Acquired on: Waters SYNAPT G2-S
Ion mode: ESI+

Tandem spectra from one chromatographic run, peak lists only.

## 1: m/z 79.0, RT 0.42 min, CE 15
major [> 25 %] at m/z 55.9 57.0 58.4.

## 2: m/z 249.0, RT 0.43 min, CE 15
major [> 25 %] at m/z 77.0 90.2 95.0 146.1 155.0 185.1 203.3 231.0 249.1.
moderate [5–25 %] at m/z 79.9 114.0 117.0 231.0 249.2.

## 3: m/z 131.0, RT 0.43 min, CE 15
major [> 25 %] at m/z 63.0 105.0 107.0 111.0 113.0.
moderate [5–25 %] at m/z 79.1.

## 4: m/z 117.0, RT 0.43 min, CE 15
major [> 25 %] at m/z 94.9 95.0.

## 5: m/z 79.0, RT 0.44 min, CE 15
major [> 25 %] at m/z 50.3 69.0.

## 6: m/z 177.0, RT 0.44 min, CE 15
major [> 25 %] at m/z 55.2 79.0 87.0 88.0 91.8 94.3 97.6 111.5 121.4 122.8 127.1 135.0 149.9 159.0.

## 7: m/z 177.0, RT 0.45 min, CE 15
major [> 25 %] at m/z 79.0 100.6 135.0 159.0.
moderate [5–25 %] at m/z 57.0 80.0 101.0 105.0 105.0 117.0 119.0 120.0 120.3 158.5.

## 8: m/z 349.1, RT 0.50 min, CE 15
major [> 25 %] at m/z 138.9 219.0 261.0.
moderate [5–25 %] at m/z 81.1 117.0 134.9 156.9 163.0 164.9 165.0 175.0 191.0 208.0 220.0.

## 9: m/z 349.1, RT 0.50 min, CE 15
major [> 25 %] at m/z 79.1 122.9 138.9 140.9 156.9 165.0 177.0.
moderate [5–25 %] at m/z 141.1 163.0 191.0 219.0 220.0 261.0 278.1.

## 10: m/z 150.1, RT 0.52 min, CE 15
major [> 25 %] at m/z 52.5 57.7 60.6 74.4 81.9 82.2 84.4 87.0 91.3 111.8 118.6 130.1 130.5 134.1.

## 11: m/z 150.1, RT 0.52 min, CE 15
major [> 25 %] at m/z 79.0 93.0 95.1 109.1 132.1 147.1.

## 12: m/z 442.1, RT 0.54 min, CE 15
major [> 25 %] at m/z 159.0.
moderate [5–25 %] at m/z 55.5 71.3 76.5 79.6 93.7 109.9 113.0 127.2 150.1 197.9 204.1 232.9 404.6.

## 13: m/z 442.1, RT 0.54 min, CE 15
major [> 25 %] at m/z 159.0 197.3.
moderate [5–25 %] at m/z 81.1 114.9 129.7 131.0 160.0 211.1 247.9 260.5 283.1 304.2 372.9 419.9.

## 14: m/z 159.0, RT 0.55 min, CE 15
major [> 25 %] at m/z 54.8 62.9 63.0 71.7 87.0 89.6 96.4 97.5 99.0 117.0 123.0 131.0 143.7 159.0.

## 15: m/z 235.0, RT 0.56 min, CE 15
major [> 25 %] at m/z 50.6 79.0 138.9 140.9 156.9 159.0 235.0 235.0.
moderate [5–25 %] at m/z 73.9 80.7 107.8 149.0 169.1 222.1.

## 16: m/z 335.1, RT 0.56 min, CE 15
major [> 25 %] at m/z 138.9 156.9 165.0 219.0 261.0.
moderate [5–25 %] at m/z 60.4 122.9 140.9 159.0 163.0 181.0 191.0 201.0 203.0.

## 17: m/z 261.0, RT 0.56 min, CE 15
major [> 25 %] at m/z 67.3 106.0 122.9 138.9 234.1.
moderate [5–25 %] at m/z 78.4 106.9 117.1 133.0 146.9 156.9 173.0 229.7 257.9.

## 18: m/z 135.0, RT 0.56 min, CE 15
major [> 25 %] at m/z 117.0 120.1 135.0.

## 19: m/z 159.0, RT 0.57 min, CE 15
major [> 25 %] at m/z 117.0 131.0 159.0.
moderate [5–25 %] at m/z 74.7 79.0 81.0 85.0 89.0 99.0 103.0 103.0 113.0 117.0 133.0.

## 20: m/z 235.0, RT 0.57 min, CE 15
major [> 25 %] at m/z 79.0 100.1 121.5 138.9 138.9 139.0 156.9 160.0 175.0 178.1 191.0 195.0 235.0 235.0.

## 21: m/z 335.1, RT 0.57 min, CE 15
major [> 25 %] at m/z 122.9 138.9 156.9 163.0 191.0 219.0 261.0.
moderate [5–25 %] at m/z 79.0 159.0 165.0 201.0 203.0 221.0 262.0.

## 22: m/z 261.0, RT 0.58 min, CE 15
major [> 25 %] at m/z 116.1 122.9 132.1 138.9 193.0 220.2.
moderate [5–25 %] at m/z 104.9 134.1 141.0 149.0 164.0 183.0 183.0 245.1.

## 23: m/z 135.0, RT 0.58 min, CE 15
major [> 25 %] at m/z 97.0 105.0 106.0 135.0.

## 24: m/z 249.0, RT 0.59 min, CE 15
major [> 25 %] at m/z 52.2 64.7 69.0 77.2 82.1 85.0 106.9 121.4 125.6 147.9 161.0 231.3 249.0 249.1.

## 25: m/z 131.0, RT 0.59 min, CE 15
major [> 25 %] at m/z 51.5 68.8 78.0 79.0 81.5 96.4 102.2.
moderate [5–25 %] at m/z 63.0 99.4 107.1.

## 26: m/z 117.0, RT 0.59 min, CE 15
major [> 25 %] at m/z 99.1.

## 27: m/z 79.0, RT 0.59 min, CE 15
major [> 25 %] at m/z 66.4.

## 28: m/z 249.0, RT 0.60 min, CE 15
major [> 25 %] at m/z 83.1 86.9 106.0 126.5 142.1 152.1 157.9 168.7 194.0 204.0 235.1.

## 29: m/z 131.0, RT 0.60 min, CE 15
major [> 25 %] at m/z 57.6 78.1 113.0 115.5.

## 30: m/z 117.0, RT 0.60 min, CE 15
major [> 25 %] at m/z 99.3.

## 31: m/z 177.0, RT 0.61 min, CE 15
major [> 25 %] at m/z 73.4 79.4 98.7 105.0 105.1 105.7 113.0 117.0 120.9 123.4 141.0 156.4 159.0 163.8.

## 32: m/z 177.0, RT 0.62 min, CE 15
major [> 25 %] at m/z 63.0 79.0 101.0 115.0 115.0 117.0 135.0 141.0 148.6 159.0 172.5.
moderate [5–25 %] at m/z 78.0 132.0 132.5.

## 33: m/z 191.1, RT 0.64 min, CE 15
major [> 25 %] at m/z 55.9 63.0 66.6 75.5 93.0 93.0 101.4 103.0 147.3 155.7 158.5 164.9 191.1 191.2.

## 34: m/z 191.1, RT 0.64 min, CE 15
major [> 25 %] at m/z 54.6.
moderate [5–25 %] at m/z 53.7 69.2 71.1 79.9 90.1 93.0 95.7 120.1 135.0 135.1 151.1 158.0 169.8.

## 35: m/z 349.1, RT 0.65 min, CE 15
major [> 25 %] at m/z 59.3 65.7 79.4 104.9 122.2 122.9 124.7 132.3 156.9 163.0 189.0 219.0 261.0 322.4.

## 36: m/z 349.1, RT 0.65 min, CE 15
major [> 25 %] at m/z 81.1 117.0 122.9 138.9 173.1 195.0 201.0 219.0 261.0 261.0 277.6.
moderate [5–25 %] at m/z 141.0 184.0 250.7.

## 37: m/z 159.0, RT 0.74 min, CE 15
major [> 25 %] at m/z 70.1 87.5 98.0 99.9 104.9 108.4 113.0 114.9 117.0 120.4 129.0 130.5 140.3 159.0.

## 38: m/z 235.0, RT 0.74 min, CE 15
major [> 25 %] at m/z 98.1 138.9 194.3.
moderate [5–25 %] at m/z 107.1 113.0 124.9 132.8 159.0 166.1 174.4 182.1 210.3 219.1 235.0.

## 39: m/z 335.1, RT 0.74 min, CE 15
major [> 25 %] at m/z 122.9 138.9 165.0 201.0 219.0 261.0.
moderate [5–25 %] at m/z 140.9 156.9 159.0 163.0 191.0 195.0 203.0 326.9.

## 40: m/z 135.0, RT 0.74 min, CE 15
major [> 25 %] at m/z 79.0.

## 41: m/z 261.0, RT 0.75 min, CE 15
major [> 25 %] at m/z 72.0 104.9 122.9 127.0 133.0 138.9 163.0 164.7 171.1 174.1 177.0 194.1 219.0 230.6.

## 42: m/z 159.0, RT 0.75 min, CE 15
major [> 25 %] at m/z 63.0 66.2 79.0 82.1 87.0 89.0 113.0 118.0.
moderate [5–25 %] at m/z 97.5 103.0 113.0 127.0 159.0 159.1.

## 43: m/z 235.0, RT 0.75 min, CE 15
major [> 25 %] at m/z 54.3 79.0 121.0 138.9 139.9 173.0 196.0 235.0.
moderate [5–25 %] at m/z 120.0 123.1 124.1 156.9 175.0 217.0.

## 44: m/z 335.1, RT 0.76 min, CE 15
major [> 25 %] at m/z 122.9 138.9 156.9 163.0 219.0 261.0.
moderate [5–25 %] at m/z 79.0 139.9 141.0 165.0 191.0 195.0 201.0 262.0.

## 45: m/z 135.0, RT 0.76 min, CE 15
major [> 25 %] at m/z 79.0 120.0 122.5.

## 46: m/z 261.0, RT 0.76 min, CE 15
major [> 25 %] at m/z 67.0 79.0 79.0 122.9 134.9 138.9 148.1 165.0 177.0 191.0 199.1 205.0 219.0 248.2.

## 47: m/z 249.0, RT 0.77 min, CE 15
major [> 25 %] at m/z 52.1 59.2 63.1 103.5 111.8 114.8 162.9 192.1 199.7 200.0 219.3 237.6 246.6 249.1.

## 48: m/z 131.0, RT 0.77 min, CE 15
major [> 25 %] at m/z 73.5 77.3.
moderate [5–25 %] at m/z 113.0.

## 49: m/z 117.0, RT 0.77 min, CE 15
major [> 25 %] at m/z 76.0 100.7.

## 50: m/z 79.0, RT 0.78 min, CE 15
major [> 25 %] at m/z 55.6 59.9 63.0.

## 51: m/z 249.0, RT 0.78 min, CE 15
major [> 25 %] at m/z 51.5 53.2 73.5 129.1 133.0 148.0 169.0 177.5 210.1 220.1 249.0.
moderate [5–25 %] at m/z 94.1 111.4 249.1.

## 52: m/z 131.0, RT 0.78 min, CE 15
major [> 25 %] at m/z 55.6.
moderate [5–25 %] at m/z 79.0 85.1 90.2 102.2.

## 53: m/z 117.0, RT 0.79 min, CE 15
major [> 25 %] at m/z 79.0 117.0.

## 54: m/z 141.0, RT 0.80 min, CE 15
major [> 25 %] at m/z 53.0 72.6 78.0 78.8 94.1 96.3 100.7 111.8 112.7 118.1 118.8 126.6 134.4 137.8.

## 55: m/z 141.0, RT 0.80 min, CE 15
major [> 25 %] at m/z 89.0 99.0 103.0 132.2.

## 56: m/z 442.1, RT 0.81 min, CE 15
major [> 25 %] at m/z 75.4 81.9 86.2 88.6 122.0 126.6 159.0 178.4 182.3 202.0 212.4 253.8 277.2 345.2.

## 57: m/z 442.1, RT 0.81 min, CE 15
major [> 25 %] at m/z 79.0 120.9 131.0 136.3 139.1 159.0 159.0 177.0 187.9 191.7 199.4 383.0 398.9 439.3.

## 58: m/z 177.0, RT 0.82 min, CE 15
major [> 25 %] at m/z 50.0 52.5 58.6 72.9 84.1 102.4 107.8 117.0 124.2 124.4 141.6 159.0 169.0 169.6.

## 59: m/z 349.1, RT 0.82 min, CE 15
major [> 25 %] at m/z 122.9 137.0 138.9 141.0 159.0 163.0 191.0 201.0 219.0 261.0.
moderate [5–25 %] at m/z 189.0 210.0 260.9 264.6.

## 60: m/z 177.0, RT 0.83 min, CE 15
major [> 25 %] at m/z 58.2 63.0 79.0 103.0 113.0 117.0 133.0 135.0 159.0.
moderate [5–25 %] at m/z 79.0 103.0 104.0 109.0 135.3.
